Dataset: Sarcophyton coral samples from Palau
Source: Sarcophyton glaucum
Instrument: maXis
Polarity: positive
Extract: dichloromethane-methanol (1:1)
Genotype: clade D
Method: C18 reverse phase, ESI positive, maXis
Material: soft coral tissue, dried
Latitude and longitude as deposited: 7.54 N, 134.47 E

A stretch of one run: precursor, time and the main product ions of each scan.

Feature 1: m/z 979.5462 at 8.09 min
979.5433 = 999
977.6351 = 63
976.6251 = 52
705.3512 = 62
678.3289 = 55
677.3071 = 65
637.3868 = 55
355.1750 = 49
339.1822 = 53
184.0512 = 60

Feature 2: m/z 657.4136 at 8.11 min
657.4117 = 962
655.5709 = 509
655.4003 = 999
654.5682 = 994
357.1926 = 295
355.1785 = 629
343.2133 = 321
341.1986 = 624
339.1820 = 828
310.1785 = 329

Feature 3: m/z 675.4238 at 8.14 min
675.4234 = 851
673.4112 = 999
672.3982 = 342
373.1895 = 371
371.1713 = 525
357.1954 = 377
356.1822 = 408
355.1782 = 594
341.2003 = 588
339.1829 = 522

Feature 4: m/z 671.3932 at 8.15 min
671.3945 = 999
669.4116 = 474
546.5202 = 387
528.5121 = 541
371.1743 = 532
357.1943 = 502
356.1851 = 478
355.1779 = 912
339.1811 = 477
262.2385 = 467

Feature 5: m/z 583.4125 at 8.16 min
333.2324 = 734
309.2311 = 999
183.0952 = 899
173.1094 = 812
171.0943 = 809
157.0763 = 930
147.0916 = 871
145.0758 = 945
133.0740 = 799
119.0553 = 798

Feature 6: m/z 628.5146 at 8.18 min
628.5147 = 999
626.4244 = 59
625.4178 = 105
338.1740 = 46
169.1373 = 71
151.1228 = 101
145.0252 = 117
109.0720 = 46
95.0537 = 50
84.9936 = 113

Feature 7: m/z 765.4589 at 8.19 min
765.4579 = 999
518.2783 = 33
517.2756 = 138
490.2446 = 41
489.2418 = 149
428.3676 = 17
185.0557 = 31
184.0519 = 571

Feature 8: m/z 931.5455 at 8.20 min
931.5491 = 999
929.6041 = 77
928.6888 = 134
928.5871 = 79
765.4548 = 110
679.3414 = 127
613.5378 = 78
567.5515 = 114
566.5518 = 291
184.0515 = 162

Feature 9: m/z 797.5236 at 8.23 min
333.2330 = 111
185.0554 = 44
184.0520 = 999
161.1100 = 30
104.0758 = 32

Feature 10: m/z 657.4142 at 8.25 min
657.4158 = 266
655.5714 = 170
655.4105 = 224
654.5656 = 317
357.1937 = 139
355.1783 = 168
343.2130 = 84
341.1982 = 330
340.1872 = 273
339.1829 = 999

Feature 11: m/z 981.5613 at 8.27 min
981.5611 = 999
979.6082 = 17
979.5538 = 12
819.5021 = 15
732.3688 = 16
731.3604 = 25
705.3517 = 12
679.3274 = 37
654.3150 = 16
653.3198 = 29

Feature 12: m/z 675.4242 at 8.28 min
675.4221 = 879
673.4091 = 999
672.3992 = 553
373.1899 = 528
371.1771 = 417
357.1939 = 525
356.1824 = 522
355.1798 = 749
341.1973 = 350
339.1801 = 350

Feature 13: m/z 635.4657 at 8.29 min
635.4633 = 807
338.1740 = 249
337.1660 = 287
311.2263 = 225
307.2152 = 999
213.1460 = 234
173.1100 = 270
147.0903 = 210
135.0894 = 218
121.0717 = 203

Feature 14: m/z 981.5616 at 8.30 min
981.5613 = 999
819.5044 = 15
733.3699 = 7
732.3687 = 22
731.3658 = 55
654.3170 = 10
653.3170 = 38
343.1736 = 6
299.1848 = 6
184.0523 = 6

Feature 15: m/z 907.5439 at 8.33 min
907.5449 = 999
905.6086 = 48
905.5715 = 45
904.5964 = 40
851.5595 = 53
778.4844 = 65
738.4648 = 41
657.3439 = 80
184.0544 = 43
132.0756 = 45

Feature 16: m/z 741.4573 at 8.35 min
741.4574 = 999
613.5542 = 24
493.2666 = 21
492.2617 = 75
491.2582 = 285
307.2180 = 36
185.0564 = 23
184.0522 = 583
107.0550 = 22

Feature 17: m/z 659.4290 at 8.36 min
659.4287 = 999
657.4172 = 247
656.4162 = 104
638.4125 = 108
371.1748 = 96
357.1946 = 128
355.1776 = 109
341.1990 = 190
340.1882 = 75
339.1831 = 246

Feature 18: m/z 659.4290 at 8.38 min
659.4299 = 999
657.4168 = 459
656.4080 = 124
371.1744 = 342
357.1943 = 220
355.1782 = 199
343.2132 = 139
341.1983 = 324
340.1877 = 118
339.1833 = 346

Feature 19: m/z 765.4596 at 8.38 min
765.4579 = 301
763.4977 = 97
515.2589 = 51
491.2574 = 55
428.3665 = 39
185.0558 = 43
184.0520 = 999

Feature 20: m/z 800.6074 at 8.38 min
800.6080 = 649
798.6364 = 44
797.6291 = 54
185.0561 = 94
184.0520 = 999
132.0747 = 53
104.0760 = 110

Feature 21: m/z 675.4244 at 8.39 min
675.4235 = 999
673.4108 = 389
672.4007 = 200
389.1870 = 203
373.1890 = 171
371.1749 = 224
357.1941 = 242
355.1795 = 342
341.1987 = 329
339.1807 = 265

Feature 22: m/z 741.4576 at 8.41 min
741.4583 = 999
494.2805 = 37
493.2736 = 107
491.2585 = 21
490.2475 = 46
489.2413 = 122
309.2319 = 20
185.0545 = 28
184.0518 = 669
86.0622 = 21

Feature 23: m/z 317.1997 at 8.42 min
161.0717 = 611
159.0923 = 642
145.0754 = 999
143.0584 = 515
135.0535 = 458
133.0741 = 480
131.0567 = 497
121.0722 = 488
119.0561 = 635
105.0386 = 621

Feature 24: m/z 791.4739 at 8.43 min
791.4742 = 999
789.6083 = 28
788.5867 = 29
731.4954 = 38
544.2983 = 42
543.2884 = 98
490.2473 = 81
489.2424 = 230
184.0521 = 752
86.0623 = 27

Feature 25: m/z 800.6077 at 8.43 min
800.6071 = 788
798.6356 = 49
797.6297 = 49
185.0560 = 103
184.0523 = 999
132.0742 = 50
104.0756 = 150

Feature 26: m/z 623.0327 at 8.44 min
623.0321 = 999
558.0142 = 260
541.0063 = 104
540.0035 = 724
477.9849 = 253
475.9882 = 176
455.9829 = 182
415.9663 = 95
413.9701 = 102
393.9634 = 146

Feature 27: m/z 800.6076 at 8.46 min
800.6075 = 823
798.6402 = 50
798.5255 = 35
797.6264 = 50
797.5175 = 45
185.0553 = 104
184.0518 = 999
132.0744 = 49
104.0762 = 143

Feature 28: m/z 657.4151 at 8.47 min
657.4185 = 368
655.5699 = 477
655.4033 = 403
654.5678 = 999
357.1946 = 195
355.1794 = 353
341.1985 = 309
339.1822 = 448
338.1754 = 192
84.9942 = 143

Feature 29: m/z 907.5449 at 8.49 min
907.5449 = 999
851.5585 = 12
745.4933 = 14
698.4236 = 10
660.3638 = 21
659.3618 = 87
652.3015 = 12
651.2950 = 29
313.2634 = 12
104.0760 = 16

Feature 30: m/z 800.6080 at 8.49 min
800.6071 = 835
798.6379 = 31
797.6331 = 42
185.0545 = 97
184.0520 = 999
132.0743 = 62
104.0759 = 142

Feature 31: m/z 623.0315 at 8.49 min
623.0318 = 999
558.0154 = 252
540.0034 = 781
477.9854 = 301
475.9885 = 140
455.9829 = 142
415.9681 = 118
413.9709 = 90
393.9626 = 157
331.9449 = 71

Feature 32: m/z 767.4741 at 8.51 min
767.4738 = 999
519.2852 = 13
518.2764 = 31
517.2748 = 101
492.2607 = 39
491.2588 = 151
333.2325 = 16
307.2121 = 11
185.0553 = 18
184.0521 = 353

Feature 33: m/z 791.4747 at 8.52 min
791.4742 = 999
731.4991 = 13
519.2777 = 9
518.2792 = 41
517.2748 = 151
516.2629 = 42
515.2581 = 135
243.0684 = 17
184.0523 = 173
104.0772 = 10

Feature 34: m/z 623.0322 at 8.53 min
623.0320 = 999
558.0154 = 262
541.0073 = 91
540.0050 = 840
477.9856 = 287
475.9870 = 139
455.9817 = 138
415.9666 = 116
393.9642 = 188
351.9528 = 80

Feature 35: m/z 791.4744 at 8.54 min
791.4736 = 999
789.5231 = 12
518.2776 = 34
517.2731 = 148
516.2635 = 48
515.2591 = 173
243.0681 = 27
184.0517 = 187
132.0741 = 11
104.0754 = 13

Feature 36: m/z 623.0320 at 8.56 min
623.0322 = 999
558.0162 = 261
540.0040 = 812
477.9861 = 290
475.9907 = 174
455.9828 = 186
415.9649 = 107
413.9712 = 106
393.9628 = 159
355.1794 = 134

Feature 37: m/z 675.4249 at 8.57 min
675.4275 = 223
673.4164 = 130
449.2621 = 275
371.1752 = 144
356.1830 = 256
355.1787 = 999
343.1794 = 97
232.1254 = 217
175.0874 = 99
163.0490 = 93

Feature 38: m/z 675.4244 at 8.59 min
675.4263 = 231
673.4376 = 122
450.2639 = 104
449.2608 = 255
371.1730 = 115
356.1834 = 228
355.1787 = 999
343.1771 = 108
232.1264 = 240
175.0879 = 105

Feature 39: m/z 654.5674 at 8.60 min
654.5677 = 999
652.5525 = 121
371.1752 = 233
357.1945 = 64
355.1787 = 186
341.1989 = 136
339.2421 = 141
339.1818 = 184
338.1759 = 68
84.9942 = 154

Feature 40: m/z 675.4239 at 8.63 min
675.4275 = 999
673.4365 = 738
672.4328 = 353
529.5089 = 320
371.1765 = 445
356.1823 = 369
355.1768 = 923
343.2146 = 350
341.1982 = 408
339.1851 = 459

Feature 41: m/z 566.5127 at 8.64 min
566.5127 = 999
564.6075 = 103
564.5212 = 20
563.4219 = 28
311.3029 = 22
310.3000 = 50
282.2663 = 65
281.2809 = 25
135.0891 = 21
119.0585 = 24

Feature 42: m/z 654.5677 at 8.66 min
654.5677 = 999
652.5512 = 81
637.4102 = 63
357.1910 = 45
355.1803 = 175
341.1983 = 73
339.2425 = 121
339.1833 = 122
144.0772 = 44
84.9949 = 135

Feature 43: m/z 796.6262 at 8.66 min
796.6268 = 70
794.4944 = 282
793.4886 = 486
518.2784 = 42
517.2739 = 106
185.0560 = 45
184.0520 = 999
104.0761 = 67

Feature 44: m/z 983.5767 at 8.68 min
983.5769 = 999
981.6538 = 13
981.6055 = 14
732.3677 = 21
731.3652 = 47
656.3382 = 13
655.3326 = 50
518.4875 = 14
355.1799 = 14
339.1825 = 11

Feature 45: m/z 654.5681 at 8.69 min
654.5676 = 999
652.5531 = 98
640.3744 = 62
356.1815 = 54
355.1797 = 244
340.2490 = 40
339.2430 = 134
339.1845 = 120
144.0763 = 57
84.9945 = 149

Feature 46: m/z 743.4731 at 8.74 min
743.4729 = 999
495.2913 = 22
494.2774 = 31
493.2737 = 114
492.2634 = 41
491.2579 = 130
313.2629 = 10
309.2299 = 29
185.0530 = 10
184.0520 = 329

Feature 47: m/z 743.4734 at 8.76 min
743.4726 = 999
495.2893 = 31
494.2752 = 28
493.2731 = 102
492.2614 = 39
491.2581 = 141
313.2618 = 18
309.2320 = 21
185.0539 = 26
184.0520 = 504

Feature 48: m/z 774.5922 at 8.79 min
774.5912 = 468
772.6238 = 45
185.0546 = 68
184.0520 = 999
132.0741 = 33
104.0759 = 80

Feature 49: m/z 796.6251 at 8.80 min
796.6247 = 72
794.4937 = 62
793.4901 = 104
185.0562 = 61
184.0522 = 999
132.0743 = 44
104.0759 = 89

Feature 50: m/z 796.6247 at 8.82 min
796.6240 = 68
794.4901 = 39
793.4913 = 95
185.0551 = 60
184.0520 = 999
132.0737 = 44
104.0760 = 87

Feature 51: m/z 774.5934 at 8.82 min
774.5919 = 494
772.6218 = 49
185.0560 = 60
184.0520 = 999
132.0748 = 42
104.0765 = 95

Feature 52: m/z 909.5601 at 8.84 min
909.5600 = 999
851.5601 = 6
747.5043 = 13
660.3677 = 25
659.3649 = 63
654.3181 = 8
653.3129 = 32
314.2690 = 9
313.2634 = 11
104.0759 = 11

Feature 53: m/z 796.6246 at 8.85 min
796.6230 = 64
793.4902 = 34
185.0554 = 60
184.0520 = 999
132.0742 = 45
104.0759 = 122

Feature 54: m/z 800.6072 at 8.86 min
800.6069 = 999
798.6382 = 23
797.6268 = 24
185.0554 = 63
184.0521 = 606
132.0746 = 90
104.0758 = 226

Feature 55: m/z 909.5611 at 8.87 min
909.5588 = 999
907.5773 = 23
851.5575 = 34
769.4885 = 29
660.3557 = 35
659.3623 = 72
339.1816 = 56
184.0519 = 26
132.0741 = 25
104.0757 = 114

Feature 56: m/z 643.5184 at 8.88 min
641.4168 = 156
520.4995 = 127
519.4933 = 378
518.4904 = 999
502.4908 = 144
501.4816 = 324
500.4799 = 882
339.1828 = 146
280.2502 = 259
262.2379 = 628

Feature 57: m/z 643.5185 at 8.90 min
520.4993 = 92
519.4939 = 369
518.4907 = 999
502.4888 = 84
501.4828 = 361
500.4794 = 905
281.2537 = 51
280.2498 = 229
263.2411 = 114
262.2381 = 606

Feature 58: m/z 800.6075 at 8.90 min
800.6067 = 999
798.6324 = 31
797.6271 = 23
359.2512 = 20
334.2333 = 20
333.2324 = 87
185.0555 = 42
184.0520 = 539
132.0746 = 75
104.0757 = 158

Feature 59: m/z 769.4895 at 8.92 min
769.4889 = 999
626.5200 = 34
625.5201 = 47
518.2766 = 38
517.2743 = 154
494.2758 = 36
493.2751 = 128
185.0562 = 37
184.0522 = 702

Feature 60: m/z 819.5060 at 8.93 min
819.5062 = 999
817.6049 = 104
816.6108 = 157
799.5984 = 42
798.5881 = 60
759.5364 = 65
543.2953 = 98
518.2791 = 60
517.2745 = 208
184.0520 = 349

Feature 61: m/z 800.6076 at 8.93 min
800.6072 = 999
798.6381 = 23
797.6346 = 23
185.0550 = 51
184.0519 = 440
132.0745 = 69
104.0760 = 156
86.0627 = 14

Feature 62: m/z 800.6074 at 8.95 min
800.6067 = 999
798.6350 = 24
797.6259 = 29
185.0559 = 58
184.0522 = 445
132.0748 = 65
104.0758 = 151

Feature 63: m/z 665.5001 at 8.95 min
665.5005 = 999
560.4925 = 81
559.4873 = 420
558.4843 = 951
542.4799 = 70
541.4753 = 316
540.4727 = 846
538.5185 = 79
147.9882 = 875
129.9752 = 161

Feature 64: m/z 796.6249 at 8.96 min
796.6227 = 69
794.5604 = 86
185.0547 = 58
184.0520 = 999
132.0746 = 53
104.0755 = 137

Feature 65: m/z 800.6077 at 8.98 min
800.6071 = 999
798.6375 = 16
797.6226 = 24
797.5168 = 15
185.0556 = 47
184.0521 = 481
178.0877 = 15
132.0750 = 69
104.0759 = 158

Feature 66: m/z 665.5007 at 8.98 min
665.4993 = 999
560.4888 = 67
559.4882 = 311
558.4846 = 965
542.4825 = 59
541.4766 = 314
540.4743 = 864
538.5179 = 74
147.9881 = 824
129.9753 = 159

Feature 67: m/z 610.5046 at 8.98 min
610.5038 = 999
608.4016 = 90
607.3961 = 148
296.1820 = 84
295.1773 = 500
257.2327 = 82
193.1388 = 159
109.0700 = 87
95.0526 = 92
84.9940 = 147

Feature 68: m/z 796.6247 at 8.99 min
796.6259 = 73
794.5614 = 168
185.0560 = 60
184.0520 = 999
132.0753 = 54
104.0756 = 148

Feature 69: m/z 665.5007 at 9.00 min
665.5020 = 981
560.4929 = 69
559.4883 = 372
558.4854 = 999
542.4805 = 68
541.4760 = 361
540.4743 = 900
538.5146 = 81
147.9882 = 952
129.9747 = 204

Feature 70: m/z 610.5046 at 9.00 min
610.5049 = 999
608.4002 = 167
607.3952 = 231
371.1754 = 156
355.1787 = 90
296.1822 = 117
295.1783 = 645
193.1383 = 228
95.0536 = 93
84.9943 = 135

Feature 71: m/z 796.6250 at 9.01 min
796.6224 = 62
794.5609 = 210
185.0552 = 58
184.0520 = 999
132.0743 = 65
104.0760 = 143

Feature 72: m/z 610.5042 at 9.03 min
610.5037 = 999
607.3989 = 134
371.1739 = 94
356.1829 = 121
355.1770 = 600
297.1908 = 127
295.1775 = 569
257.2316 = 106
193.1383 = 259
84.9943 = 204

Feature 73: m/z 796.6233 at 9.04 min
796.6197 = 61
794.5602 = 210
185.0551 = 73
184.0520 = 999
132.0745 = 59
104.0760 = 145

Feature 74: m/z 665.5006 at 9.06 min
665.4998 = 938
560.4922 = 89
559.4875 = 477
558.4834 = 999
541.4760 = 388
540.4736 = 953
357.1868 = 62
327.2165 = 55
147.9880 = 902
129.9748 = 150

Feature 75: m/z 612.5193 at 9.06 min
612.5189 = 999
610.5026 = 284
356.1822 = 62
355.1783 = 136
298.1971 = 48
297.1937 = 238
295.1770 = 126
257.2315 = 55
195.1538 = 60
84.9940 = 152

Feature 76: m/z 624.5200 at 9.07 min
624.5190 = 264
622.5067 = 36
622.0286 = 999
558.0150 = 40
540.0037 = 104
477.9860 = 47
207.1549 = 32

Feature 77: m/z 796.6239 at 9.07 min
796.6225 = 62
794.5616 = 215
185.0547 = 53
184.0520 = 999
132.0757 = 47
104.0757 = 118

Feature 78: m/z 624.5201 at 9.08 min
624.5194 = 342
622.0290 = 999
558.0149 = 31
540.0038 = 121
477.9847 = 50
475.9888 = 32
393.9617 = 31
207.1554 = 50
165.1405 = 36

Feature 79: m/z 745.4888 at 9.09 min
745.4883 = 999
496.2915 = 29
495.2890 = 108
493.2722 = 31
491.2585 = 61
429.3714 = 60
428.3681 = 249
185.0552 = 68
184.0519 = 967

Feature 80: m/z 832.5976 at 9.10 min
832.5971 = 999
786.5508 = 321
747.5253 = 431
746.5215 = 919
706.4911 = 468
665.4958 = 452
624.4500 = 270
184.0525 = 238
132.0748 = 315
104.0755 = 281

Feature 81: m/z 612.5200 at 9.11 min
612.5196 = 999
610.5035 = 70
298.1975 = 46
297.1938 = 252
257.2321 = 45
239.2202 = 46
195.1540 = 82
177.1420 = 61
144.0767 = 37
84.9943 = 197

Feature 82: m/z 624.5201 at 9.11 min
624.5193 = 455
622.0287 = 999
558.0156 = 42
540.0040 = 103
477.9833 = 42
357.1930 = 40
207.1547 = 47
165.1409 = 47
84.9943 = 36

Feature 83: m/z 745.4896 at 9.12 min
745.4896 = 999
495.2890 = 39
494.2793 = 52
493.2733 = 176
429.3713 = 73
428.3678 = 353
185.0551 = 32
184.0518 = 922

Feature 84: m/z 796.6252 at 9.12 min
796.6262 = 64
794.5612 = 224
493.2737 = 31
185.0552 = 59
184.0520 = 999
132.0745 = 58
104.0760 = 155

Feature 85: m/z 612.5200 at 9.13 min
612.5195 = 999
610.5031 = 42
298.1968 = 55
297.1935 = 236
257.2328 = 44
239.2197 = 34
195.1543 = 71
177.1420 = 65
144.0761 = 39
84.9941 = 175

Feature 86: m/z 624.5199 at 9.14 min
624.5196 = 481
622.0282 = 999
558.0139 = 40
540.0045 = 113
477.9837 = 44
357.1947 = 33
207.1548 = 68
165.1404 = 56
84.9940 = 34

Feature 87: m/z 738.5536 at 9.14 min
558.4855 = 542
540.4774 = 391
522.4641 = 330
394.3246 = 286
376.3121 = 352
280.2506 = 675
278.2336 = 339
261.2253 = 276
260.2225 = 999
243.1940 = 395

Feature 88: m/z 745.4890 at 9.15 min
745.4885 = 999
495.2834 = 16
494.2781 = 69
493.2740 = 220
429.3708 = 36
428.3681 = 150
185.0556 = 22
184.0520 = 432

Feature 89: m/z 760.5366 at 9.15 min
760.5372 = 999
758.5818 = 38
757.5692 = 36
598.4733 = 20
428.3708 = 23
371.1741 = 16
349.1877 = 24
346.2647 = 16
185.0544 = 20
184.0523 = 382

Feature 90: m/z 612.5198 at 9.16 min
612.5194 = 999
610.5038 = 29
298.1971 = 51
297.1934 = 246
257.2323 = 47
239.2216 = 43
195.1543 = 74
177.1417 = 59
144.0761 = 39
84.9941 = 187

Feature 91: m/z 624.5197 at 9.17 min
624.5198 = 524
622.0289 = 999
558.0160 = 42
540.0036 = 111
477.9854 = 53
207.1557 = 62
189.1438 = 31
165.1403 = 55

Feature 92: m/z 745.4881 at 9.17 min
745.4906 = 435
493.2733 = 72
429.3720 = 68
428.3673 = 258
185.0556 = 66
184.0521 = 999

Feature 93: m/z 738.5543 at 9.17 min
738.5435 = 298
735.4907 = 240
679.4703 = 330
613.5547 = 213
457.1166 = 182
428.3666 = 207
361.2683 = 302
280.2499 = 222
260.2211 = 350
184.0522 = 999

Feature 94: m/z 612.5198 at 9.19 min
612.5200 = 999
356.2702 = 22
298.1976 = 52
297.1936 = 271
257.2324 = 45
239.2203 = 38
195.1541 = 81
177.1419 = 65
144.0766 = 45
84.9942 = 187

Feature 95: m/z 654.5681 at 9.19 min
654.5669 = 999
518.4886 = 50
500.4782 = 52
355.1791 = 73
340.2487 = 32
339.2429 = 149
339.1830 = 53
325.1302 = 37
239.2207 = 35
84.9943 = 160

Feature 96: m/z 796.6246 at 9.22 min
796.6234 = 59
794.5612 = 30
185.0550 = 57
184.0520 = 999
132.0748 = 36
104.0760 = 88

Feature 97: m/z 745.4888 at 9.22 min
745.4890 = 999
498.3106 = 39
497.3049 = 162
490.2460 = 21
489.2424 = 56
429.3709 = 32
428.3681 = 98
313.2621 = 18
185.0558 = 32
184.0523 = 489

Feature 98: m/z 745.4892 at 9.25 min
745.4894 = 890
498.3094 = 38
497.3040 = 152
489.2443 = 63
429.3716 = 62
428.3678 = 163
185.0545 = 70
184.0518 = 999

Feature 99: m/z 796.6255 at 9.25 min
796.6245 = 72
185.0548 = 59
184.0522 = 999
104.0760 = 78

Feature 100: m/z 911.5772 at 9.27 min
911.5762 = 999
750.5256 = 8
749.5161 = 12
661.3697 = 7
660.3699 = 25
659.3647 = 71
656.3336 = 10
655.3305 = 32
313.2594 = 12
104.0758 = 11
